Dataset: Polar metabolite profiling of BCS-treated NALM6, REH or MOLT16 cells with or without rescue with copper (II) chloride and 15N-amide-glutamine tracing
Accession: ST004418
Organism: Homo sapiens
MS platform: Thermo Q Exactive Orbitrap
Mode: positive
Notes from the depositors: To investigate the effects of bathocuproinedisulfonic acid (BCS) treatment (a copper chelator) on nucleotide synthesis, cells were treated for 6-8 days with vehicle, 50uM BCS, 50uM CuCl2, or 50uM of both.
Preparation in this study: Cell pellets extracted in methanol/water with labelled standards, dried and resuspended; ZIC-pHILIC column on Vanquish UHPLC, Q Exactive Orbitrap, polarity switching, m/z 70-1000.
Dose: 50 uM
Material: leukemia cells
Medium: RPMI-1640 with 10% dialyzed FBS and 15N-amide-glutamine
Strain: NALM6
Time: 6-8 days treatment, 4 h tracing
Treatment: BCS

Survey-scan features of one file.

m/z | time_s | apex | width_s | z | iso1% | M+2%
177.088 | 498 | 8.5e4 | 18 | - | - | -
290.098 | 498 | 8.5e4 | 9 | - | - | -
366.113 | 498 | 8.4e4 | 9 | - | - | -
361.053 | 498 | 8.0e4 | 9 | - | - | -
96.044 | 498 | 6.0e4 | 33 | - | - | -
213.016 | 499 | 1.5e5 | 10 | - | - | -
88.039 | 499 | 1.0e5 | 12 | - | - | -
330.046 | 499 | 1.0e5 | 13 | - | - | -
289.030 | 499 | 9.9e4 | 9 | - | - | -
291.020 | 499 | 9.2e4 | 10 | - | - | -
234.997 | 499 | 7.4e4 | 10 | - | - | -
306.013 | 499 | 6.7e4 | 9 | - | - | -
193.047 | 499 | 6.5e4 | 9 | - | - | -
349.088 | 499 | 6.3e4 | 13 | - | - | -
326.087 | 501 | 6.1e5 | 12 | - | - | -
438.099 | 501 | 3.5e5 | 10 | - | - | -
305.000 | 501 | 2.8e5 | 13 | - | - | -
293.037 | 501 | 2.2e5 | 12 | - | - | -
173.021 | 501 | 2.1e5 | 12 | - | - | -
199.072 | 501 | 1.7e5 | 12 | - | - | -
333.059 | 501 | 1.5e5 | 13 | - | - | -
322.007 | 501 | 7.8e4 | 7 | - | - | -
196.061 | 501 | 7.5e4 | 90 | - | - | -
309.032 | 501 | 7.2e4 | 10 | - | - | -
229.957 | 501 | 7.1e4 | 10 | - | - | -
192.062 | 501 | 7.0e4 | 13 | - | - | -
172.956 | 501 | 5.5e4 | 9 | - | - | -
298.092 | 502 | 6.5e5 | 10 | - | - | -
303.048 | 502 | 6.4e5 | 10 | 1 | 13 | -
331.043 | 502 | 4.4e5 | 13 | - | - | -
472.109 | 502 | 3.9e5 | 9 | - | - | -
214.071 | 502 | 3.3e5 | 22 | - | - | -
143.045 | 502 | 3.1e5 | 15 | - | - | -
500.105 | 502 | 1.7e5 | 12 | - | - | -
297.096 | 502 | 1.6e5 | 7 | - | - | -
178.035 | 502 | 1.4e5 | 59 | - | - | -
325.091 | 502 | 1.4e5 | 10 | - | - | -
280.101 | 502 | 1.1e5 | 68 | - | - | -
328.102 | 502 | 1.1e5 | 7 | - | - | -
193.048 | 502 | 8.6e4 | 15 | - | - | -
